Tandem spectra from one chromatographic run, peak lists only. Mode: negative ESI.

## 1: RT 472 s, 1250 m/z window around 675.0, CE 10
97.0 27
99.9 91
100.9 18
113.0 61
116.9 38
118.9 29
131.0 52
136.9 28
139.0 36
147.0 39
147.9 18
169.0 43
175.0 100
183.0 43
184.0 27
196.9 16
198.9 19
207.9 16
216.9 20
219.0 17
225.9 22
243.9 28
297.2 48
304.9 24
311.2 21
369.0 53
519.2 19
530.0 16

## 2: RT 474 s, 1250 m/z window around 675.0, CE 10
97.0 27
99.9 100
100.9 17
113.0 68
116.9 39
118.9 26
131.0 49
136.9 27
138.9 36
147.0 38
147.9 18
157.0 17
169.0 43
175.0 97
183.0 48
184.0 30
196.9 18
207.9 19
216.9 23
219.0 19
225.9 23
243.9 27
297.2 42
304.9 29
311.2 21
369.0 53
519.2 21
530.0 18

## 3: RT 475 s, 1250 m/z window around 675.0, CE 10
97.0 24
99.9 100
100.9 20
113.0 64
116.9 39
118.9 26
131.0 50
136.9 30
138.9 39
147.0 41
147.9 18
169.0 44
175.0 99
178.9 18
183.0 50
184.0 24
196.9 20
198.9 20
216.9 26
219.0 18
225.9 24
243.9 29
248.1 16
297.2 42
304.9 24
311.2 19
369.0 53
519.2 22

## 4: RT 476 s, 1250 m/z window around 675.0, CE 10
87.0 15
97.0 22
99.9 92
100.9 17
113.0 66
116.9 39
118.9 26
131.0 55
139.0 37
147.0 40
147.9 16
169.0 48
175.0 100
178.9 18
183.0 50
184.0 27
198.9 17
207.9 16
216.9 24
219.0 17
225.9 22
243.9 29
297.2 44
304.9 26
311.2 23
369.0 52
519.2 21
530.0 15

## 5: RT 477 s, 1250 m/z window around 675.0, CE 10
97.0 21
99.9 100
100.9 17
113.0 68
115.9 17
116.9 39
118.9 25
131.0 52
136.9 33
138.9 40
147.0 40
147.9 18
169.0 41
175.0 99
178.9 20
183.0 55
184.0 35
198.9 18
216.9 25
219.0 19
225.9 21
243.9 28
297.2 47
304.9 27
311.2 22
369.0 53
519.2 21
530.0 18

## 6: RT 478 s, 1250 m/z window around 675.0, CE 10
97.0 23
99.9 100
100.9 17
113.0 62
116.9 34
118.9 29
125.1 24
131.0 52
136.9 31
138.9 39
147.0 39
169.0 43
175.0 92
178.9 18
183.0 53
184.0 33
198.9 17
207.9 16
216.9 23
219.0 19
225.9 20
243.9 25
297.2 45
304.9 25
311.2 20
319.2 21
369.0 54
519.2 23

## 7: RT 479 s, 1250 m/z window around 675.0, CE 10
97.0 17
99.9 90
100.9 20
113.0 63
116.9 40
118.9 25
125.1 22
131.0 54
136.9 27
139.0 40
147.0 39
147.9 17
169.0 46
175.0 100
183.0 48
184.0 26
198.9 17
216.9 21
219.0 20
225.9 24
243.0 17
243.9 24
297.2 41
304.9 27
311.2 21
319.2 21
369.0 52
519.2 21

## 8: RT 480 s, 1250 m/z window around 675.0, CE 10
97.0 21
99.9 100
113.0 68
116.9 39
118.9 26
131.0 55
136.9 29
138.9 35
140.9 18
147.0 38
147.9 17
169.0 43
175.0 95
178.9 17
183.0 49
184.0 31
196.9 17
198.9 20
216.9 25
219.0 19
225.9 21
243.9 25
248.1 17
297.2 47
304.9 24
311.2 22
369.0 55
519.2 22

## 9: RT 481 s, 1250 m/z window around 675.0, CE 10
80.0 17
97.0 22
99.9 100
113.0 65
116.9 36
118.9 23
131.0 53
136.9 27
138.9 40
147.0 41
147.9 18
169.0 48
175.0 94
183.0 53
184.0 30
196.9 16
198.9 18
207.9 17
216.9 23
219.0 20
225.9 22
243.9 27
248.1 19
297.2 46
304.9 28
311.2 22
369.0 53
519.2 25

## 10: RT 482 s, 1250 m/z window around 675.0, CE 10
80.0 16
97.0 22
99.9 97
100.9 19
113.0 66
116.9 40
118.9 24
131.0 53
137.0 18
139.0 37
147.0 38
157.0 16
169.0 45
175.0 100
183.0 52
184.0 32
198.9 19
216.9 23
219.0 19
225.9 21
243.9 27
248.1 17
297.2 47
304.9 26
311.2 23
369.0 57
519.2 23
530.0 16

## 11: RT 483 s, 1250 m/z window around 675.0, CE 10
80.0 18
97.0 19
99.9 100
100.9 19
113.0 66
116.9 39
118.9 27
131.0 55
136.9 29
138.9 37
147.0 40
147.9 18
169.0 47
175.0 95
183.0 54
184.0 28
207.9 17
216.9 23
219.0 18
225.9 22
241.1 17
243.9 26
297.2 45
304.9 28
311.2 25
325.2 17
369.0 56
519.2 22

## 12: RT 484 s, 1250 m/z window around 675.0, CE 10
97.0 21
99.9 100
100.9 18
113.0 71
116.9 40
118.9 26
131.0 50
136.9 30
138.9 37
147.0 37
147.9 16
169.0 48
175.0 98
183.0 51
184.0 34
196.9 17
216.9 24
219.0 20
225.9 21
241.1 21
242.9 17
243.9 25
297.2 50
304.9 26
311.2 23
325.2 18
369.0 57
519.2 24

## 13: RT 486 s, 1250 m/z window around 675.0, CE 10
97.0 23
99.9 100
100.9 17
113.0 62
116.9 36
118.9 24
131.0 53
138.9 38
147.0 35
147.9 19
169.0 48
175.0 91
178.9 15
183.0 49
184.0 36
196.9 15
198.9 17
216.9 21
219.0 20
223.1 22
225.9 23
241.1 20
243.9 26
297.2 50
304.9 25
311.2 23
369.0 58
519.2 23

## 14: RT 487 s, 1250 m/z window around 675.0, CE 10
97.0 24
99.9 100
100.9 19
113.0 70
116.9 41
118.9 27
131.0 51
136.9 28
139.0 36
147.0 36
147.9 16
169.0 49
175.0 99
183.0 55
184.0 34
198.9 20
216.9 21
219.0 19
223.1 16
225.9 21
243.9 25
297.2 55
304.9 28
311.2 25
325.2 19
369.0 58
519.2 23
530.0 15

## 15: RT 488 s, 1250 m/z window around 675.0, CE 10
97.0 25
99.9 100
100.9 19
113.0 69
116.9 38
118.9 26
131.0 56
136.9 26
139.0 36
147.0 37
147.9 17
169.0 51
175.0 97
183.0 60
184.0 40
198.9 20
216.9 20
219.0 24
225.9 23
243.9 25
248.1 18
297.2 49
304.9 29
311.2 28
325.2 16
369.0 64
519.2 25
530.0 20

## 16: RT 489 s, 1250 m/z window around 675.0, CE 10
97.0 22
99.9 100
100.9 19
113.0 59
116.9 35
118.9 27
131.0 53
136.9 28
139.0 36
147.0 36
147.9 20
169.0 45
175.0 95
183.0 55
184.0 37
196.9 17
216.9 21
219.0 17
225.9 19
243.9 26
248.1 18
297.2 54
304.9 22
311.2 24
325.2 18
369.0 59
519.2 23
530.0 17

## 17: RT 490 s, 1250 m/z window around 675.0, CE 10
97.0 23
99.9 98
100.9 18
113.0 70
116.9 38
118.9 25
131.0 54
136.9 30
139.0 40
147.0 41
147.9 18
169.0 56
175.0 100
183.0 59
184.0 41
198.9 19
216.9 21
219.0 24
225.9 24
243.9 26
248.1 22
297.2 54
304.9 31
311.2 29
325.2 17
369.0 63
519.2 27
530.0 18

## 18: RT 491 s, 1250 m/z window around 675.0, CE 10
97.0 20
99.9 100
100.9 16
113.0 62
116.9 32
118.9 26
131.0 46
137.0 19
138.9 34
147.0 37
147.9 17
169.0 48
175.0 87
183.0 59
184.0 33
198.9 19
216.9 19
219.0 20
225.9 20
243.9 24
248.1 16
297.2 47
304.9 26
311.2 25
325.2 18
369.0 56
519.2 24
530.0 18

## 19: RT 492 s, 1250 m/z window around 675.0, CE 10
97.0 22
99.9 100
100.9 18
113.0 61
116.9 36
118.9 29
131.0 52
136.9 27
139.0 40
147.0 37
147.9 17
169.0 52
175.0 98
183.0 56
184.0 36
196.9 17
198.9 20
216.9 25
219.0 24
225.9 21
243.9 21
297.2 51
304.9 28
311.2 25
325.2 19
369.0 56
519.2 26
530.0 18

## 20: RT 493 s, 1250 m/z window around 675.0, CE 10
80.0 18
97.0 29
99.9 100
100.9 19
113.0 63
116.9 40
118.9 22
131.0 52
136.9 31
139.0 36
147.0 37
147.9 17
169.0 51
175.0 96
178.9 17
183.0 61
184.0 41
198.9 17
216.9 23
219.0 21
225.9 19
243.9 24
297.2 54
304.9 25
311.2 27
369.0 60
519.2 26
530.0 17

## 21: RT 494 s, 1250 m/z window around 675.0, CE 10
97.0 31
99.9 100
100.9 19
113.0 72
115.9 18
116.9 40
118.9 26
131.0 53
137.0 18
139.0 37
140.9 17
147.0 39
147.9 17
169.0 55
175.0 99
183.0 59
184.0 32
198.9 18
216.9 25
219.0 22
225.9 19
243.9 27
297.2 57
304.9 27
311.2 28
329.2 28
369.0 67
519.2 23

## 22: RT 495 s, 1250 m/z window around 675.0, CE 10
97.0 24
99.9 100
100.9 20
113.0 69
116.9 42
118.9 26
131.0 53
136.9 25
139.0 33
147.0 42
169.0 56
175.0 93
183.0 57
184.0 38
198.9 18
216.9 22
219.0 26
225.9 21
243.9 25
297.2 54
304.9 28
311.2 27
325.2 18
329.2 49
351.2 26
367.1 18
369.0 63
519.2 28

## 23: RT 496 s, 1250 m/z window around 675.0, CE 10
97.0 22
99.9 92
113.0 67
116.9 41
118.9 22
125.1 30
131.0 46
136.9 23
138.9 31
147.0 33
169.0 48
175.0 100
183.0 57
184.0 36
216.9 19
219.0 19
225.9 18
243.9 18
248.1 18
297.2 50
304.9 23
311.2 22
329.2 44
351.2 23
363.2 35
367.1 17
369.0 55
519.2 22

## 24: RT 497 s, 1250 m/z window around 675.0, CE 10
97.0 19
99.9 94
113.0 61
116.9 42
118.9 24
125.1 34
131.0 52
136.9 24
138.9 31
147.0 36
169.0 50
175.0 100
183.0 60
184.0 33
216.9 20
219.0 22
225.9 19
243.9 21
248.1 18
297.2 56
304.9 23
311.2 26
325.2 17
329.2 46
351.2 28
363.2 44
369.0 59
519.2 25

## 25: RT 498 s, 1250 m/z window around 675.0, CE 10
97.0 21
99.9 94
113.0 64
116.9 43
118.9 21
125.1 20
131.0 47
136.9 27
138.9 33
147.0 40
169.0 53
175.0 100
183.0 62
184.0 38
216.9 21
219.0 23
243.9 24
248.1 19
297.2 59
304.9 23
311.2 26
325.2 18
329.2 45
351.2 26
363.2 23
367.1 19
369.0 64
519.2 23

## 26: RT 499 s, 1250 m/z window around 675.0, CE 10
97.0 23
99.9 97
100.9 18
113.0 66
116.9 41
118.9 27
131.0 53
136.9 27
139.0 35
147.0 38
147.9 20
169.0 53
175.0 100
183.0 65
184.0 38
216.9 20
219.0 23
225.9 21
243.9 22
297.2 53
304.9 25
311.2 28
325.2 19
329.2 46
351.2 27
369.0 66
519.2 23
530.0 18

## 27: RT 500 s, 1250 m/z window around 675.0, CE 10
97.0 23
99.9 97
100.9 19
113.0 67
115.9 17
116.9 37
118.9 26
131.0 50
136.9 27
139.0 38
147.0 42
169.0 58
175.0 100
183.0 64
184.0 44
216.9 21
219.0 22
225.9 18
243.9 23
248.1 19
297.2 53
304.9 26
311.2 30
325.2 19
329.2 26
369.0 67
519.2 26
530.0 16

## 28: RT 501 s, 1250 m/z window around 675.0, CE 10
97.0 20
99.9 99
100.9 18
113.0 62
116.9 38
118.9 23
131.0 47
137.0 18
138.9 33
147.0 35
147.9 19
169.0 56
175.0 100
183.0 65
184.0 42
198.9 17
216.9 21
219.0 22
225.9 18
243.9 24
248.1 16
297.2 60
304.9 26
311.2 30
325.2 18
369.0 68
519.2 27
530.0 18

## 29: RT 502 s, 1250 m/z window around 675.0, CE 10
87.0 18
97.0 20
99.9 99
100.9 18
113.0 64
116.9 36
118.9 27
131.0 53
136.9 27
139.0 36
147.0 39
147.9 17
169.0 58
175.0 100
183.0 65
184.0 40
216.9 19
219.0 24
225.9 21
243.9 21
248.1 20
297.2 57
304.9 24
311.2 33
325.2 19
369.0 61
519.2 25
530.0 17

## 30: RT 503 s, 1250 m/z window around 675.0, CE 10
97.0 21
99.9 97
100.9 17
113.0 63
116.9 38
118.9 23
131.0 53
136.9 27
139.0 36
147.0 43
147.9 19
169.0 56
175.0 100
183.0 67
184.0 40
198.9 18
216.9 20
219.0 25
225.9 18
243.9 25
248.1 21
297.2 55
304.9 24
311.2 34
325.2 19
369.0 70
519.2 23
530.0 18

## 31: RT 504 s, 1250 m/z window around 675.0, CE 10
97.0 20
99.9 100
100.9 19
113.0 64
115.9 17
116.9 38
118.9 26
131.0 51
136.9 28
138.9 35
147.0 39
147.9 17
169.0 58
175.0 95
183.0 70
184.0 42
198.9 16
216.9 21
219.0 26
225.9 19
243.9 20
248.1 21
297.2 62
304.9 27
311.2 31
325.2 19
369.0 64
519.2 30

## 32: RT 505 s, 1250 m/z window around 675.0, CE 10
97.0 23
99.9 97
100.9 20
113.0 62
116.9 36
118.9 27
130.0 18
131.0 50
136.9 28
138.9 34
147.0 42
147.9 18
169.0 58
175.0 100
183.0 69
184.0 39
198.9 18
216.9 19
219.0 24
225.9 19
243.9 24
248.1 24
297.2 67
304.9 26
311.2 34
325.2 21
369.0 73
519.2 29

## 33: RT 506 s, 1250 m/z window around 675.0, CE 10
80.0 17
97.0 26
99.9 96
100.9 19
113.0 61
116.9 39
118.9 25
130.0 17
131.0 48
136.9 27
139.0 35
147.0 38
169.0 55
175.0 100
183.0 69
184.0 41
216.9 22
219.0 24
225.9 18
243.9 21
248.1 19
297.2 62
304.9 27
311.2 29
325.2 18
369.0 68
519.2 30
530.0 16

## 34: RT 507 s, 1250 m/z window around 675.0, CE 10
97.0 27
99.9 100
100.9 19
113.0 65
116.9 39
118.9 25
131.0 55
136.9 27
139.0 39
147.0 42
169.0 56
175.0 99
183.0 71
184.0 42
196.9 16
198.9 19
216.9 18
219.0 24
225.9 20
243.9 21
248.1 22
297.2 62
304.9 25
311.2 33
325.2 20
369.0 68
519.2 28
530.0 18

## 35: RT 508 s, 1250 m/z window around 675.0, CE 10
80.0 16
97.0 26
99.9 100
100.9 18
113.0 68
116.9 35
118.9 25
131.0 52
136.9 24
138.9 31
147.0 40
147.9 16
169.0 55
175.0 94
183.0 69
184.0 40
216.9 24
219.0 22
225.9 18
243.9 21
248.1 17
297.2 64
304.9 25
311.2 30
325.2 22
369.0 67
519.2 27
530.0 16

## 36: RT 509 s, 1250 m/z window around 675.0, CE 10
80.0 17
97.0 24
99.9 100
100.9 19
113.0 67
116.9 44
118.9 24
131.0 54
136.9 26
139.0 36
147.0 37
169.0 59
175.0 97
183.0 73
184.0 40
216.9 24
219.0 25
225.9 18
243.0 16
243.9 21
248.1 23
297.2 66
304.9 26
311.2 33
325.2 21
369.0 71
519.2 28
530.0 17

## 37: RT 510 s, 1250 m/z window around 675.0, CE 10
87.0 17
97.0 22
99.9 100
100.9 19
113.0 63
115.9 16
116.9 36
118.9 27
131.0 52
136.9 25
138.9 35
147.0 35
169.0 56
175.0 88
183.0 73
184.0 41
216.9 19
219.0 24
225.9 18
243.9 22
248.1 19
297.2 60
304.9 25
311.2 34
325.2 22
369.0 65
519.2 26
530.0 17

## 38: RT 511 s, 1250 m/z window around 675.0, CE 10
97.0 22
99.9 98
100.9 17
113.0 63
116.9 38
118.9 25
125.1 28
131.0 51
136.9 26
139.0 34
147.0 36
169.0 59
175.0 100
183.0 73
184.0 43
216.9 18
219.0 23
225.9 18
243.9 20
248.1 22
297.2 65
304.9 26
311.2 32
325.2 23
369.0 73
407.2 40
519.2 31
530.0 17

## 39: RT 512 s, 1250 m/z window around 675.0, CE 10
97.0 21
99.9 100
100.9 18
113.0 67
115.9 19
116.9 33
118.9 26
125.1 39
131.0 53
136.9 23
139.0 33
147.0 36
169.0 58
175.0 97
183.0 72
184.0 46
219.0 24
225.9 18
243.9 19
248.1 20
297.2 69
304.9 25
311.2 32
325.2 21
369.0 63
407.2 58
519.2 31
530.0 18

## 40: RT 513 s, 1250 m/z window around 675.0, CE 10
97.0 20
99.9 97
100.9 20
113.0 69
115.9 18
116.9 38
118.9 24
125.1 22
131.0 54
136.9 23
139.0 33
147.0 40
169.0 63
175.0 100
183.0 76
184.0 35
216.9 19
219.0 25
225.9 19
243.9 23
248.1 21
297.2 68
304.9 26
311.2 34
325.2 24
369.0 73
407.2 40
519.2 29

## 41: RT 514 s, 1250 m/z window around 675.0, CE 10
80.0 16
97.0 24
99.9 100
100.9 19
113.0 62
116.9 39
118.9 21
131.0 46
136.9 22
139.0 30
147.0 36
169.0 60
175.0 90
183.0 68
184.0 43
198.9 16
216.9 20
219.0 22
225.9 16
243.9 22
248.1 19
297.2 66
304.9 26
311.2 33
325.2 22
369.0 68
519.2 31
530.0 17

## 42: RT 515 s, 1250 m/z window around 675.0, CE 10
97.0 22
99.9 100
100.9 17
113.0 64
116.9 37
118.9 23
130.0 17
131.0 53
136.9 26
139.0 34
147.0 37
147.9 17
169.0 56
175.0 98
183.0 79
184.0 44
216.9 21
219.0 23
225.9 19
243.9 21
248.1 18
297.2 70
304.9 25
311.2 32
325.2 25
369.0 70
519.2 30
530.0 16

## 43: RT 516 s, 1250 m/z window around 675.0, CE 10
80.0 17
97.0 26
99.9 100
100.9 20
113.0 64
116.9 39
118.9 22
131.0 49
136.9 22
139.0 32
147.0 39
169.0 61
175.0 97
183.0 79
184.0 43
196.9 17
216.9 20
219.0 22
225.9 16
243.9 19
248.1 19
297.2 75
304.9 24
311.2 38
325.2 24
369.0 72
519.2 29
530.0 19

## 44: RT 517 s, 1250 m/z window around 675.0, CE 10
97.0 23
99.9 100
100.9 19
113.0 62
116.9 33
118.9 25
131.0 44
136.9 21
138.9 32
147.0 33
169.0 60
175.0 98
183.0 81
184.0 44
211.1 22
216.9 17
219.0 23
228.2 36
243.9 20
248.1 22
250.2 18
297.2 71
304.9 23
311.2 33
325.2 21
369.0 72
519.2 28
530.0 17

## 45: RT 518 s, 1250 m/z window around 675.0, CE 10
97.0 21
99.9 100
100.9 19
113.0 64
116.9 36
118.9 22
131.0 48
136.9 22
138.9 33
147.0 39
167.1 20
169.0 63
175.0 99
183.0 75
184.0 47
211.1 49
216.9 19
219.0 27
228.2 75
248.1 21
250.1 32
297.2 77
304.9 25
311.2 36
312.1 25
325.2 24
369.0 76
519.2 30

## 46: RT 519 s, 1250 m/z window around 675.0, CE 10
80.0 18
97.0 22
99.9 100
100.9 18
113.0 64
116.9 38
118.9 24
131.0 50
136.9 23
138.9 33
147.0 35
169.0 64
175.0 94
183.0 76
184.0 47
211.1 40
216.9 19
219.0 25
228.2 62
243.9 21
248.1 25
250.2 26
297.2 72
304.9 24
311.2 39
325.2 24
369.0 71
519.2 30

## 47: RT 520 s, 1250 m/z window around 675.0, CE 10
97.0 20
99.9 100
100.9 18
113.0 60
115.9 17
116.9 37
118.9 23
131.0 51
136.9 22
138.9 33
147.0 40
169.0 60
175.0 93
183.0 82
184.0 43
198.9 17
216.9 19
219.0 22
225.9 19
228.2 26
243.9 17
248.1 19
297.2 69
304.9 25
311.2 33
325.2 23
369.0 72
519.2 30

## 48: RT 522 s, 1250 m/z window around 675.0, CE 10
80.0 19
97.0 21
99.9 100
100.9 18
113.0 65
115.9 18
116.9 36
118.9 23
131.0 49
136.9 23
139.0 31
147.0 39
169.0 61
175.0 92
183.0 85
184.0 45
216.9 20
219.0 26
225.9 20
243.9 21
248.1 23
297.2 70
304.9 25
311.2 36
325.2 21
369.0 73
519.2 28
530.0 18

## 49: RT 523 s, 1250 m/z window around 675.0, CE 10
80.0 18
97.0 26
99.9 100
100.9 16
113.0 67
116.9 34
118.9 21
131.0 54
136.9 25
139.0 32
147.0 35
169.0 64
175.0 93
183.0 98
184.0 51
198.9 17
216.9 18
219.0 24
225.9 16
243.9 21
248.1 25
297.2 73
304.9 28
311.2 34
325.2 23
369.0 75
519.2 33
530.0 18

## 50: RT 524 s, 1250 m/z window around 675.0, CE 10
80.0 17
97.0 20
99.9 96
113.0 64
115.9 16
116.9 34
118.9 23
131.0 50
136.9 22
138.9 32
147.0 33
169.0 65
175.0 94
183.0 100
184.0 48
198.9 16
216.9 17
219.0 22
225.9 15
243.9 19
248.1 24
297.2 72
304.9 25
311.2 35
325.2 25
369.0 75
519.2 30
530.0 20

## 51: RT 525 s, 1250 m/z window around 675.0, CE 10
80.0 16
97.0 20
99.9 88
100.9 18
113.0 55
115.9 17
116.9 35
118.9 22
125.1 17
131.0 48
136.9 23
138.9 30
147.0 28
169.0 61
175.0 87
183.0 100
184.0 37
216.9 19
219.0 22
243.9 20
248.1 19
297.2 67
304.9 23
311.2 34
325.2 23
369.0 67
451.3 27
519.2 28

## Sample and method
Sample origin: Homo sapiens
Acquired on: Waters Xevo-G2-S
This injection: material: T cells; medium: TexMACS with IL-7, IL-15 and 3% human serum; genotype: untransduced (no CAR); extract: 80% methanol; clinical group: healthy donor; sample source: Blood
Data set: Metabolomic analysis of CAR T-cells and untransduced T-cells from healthy donor
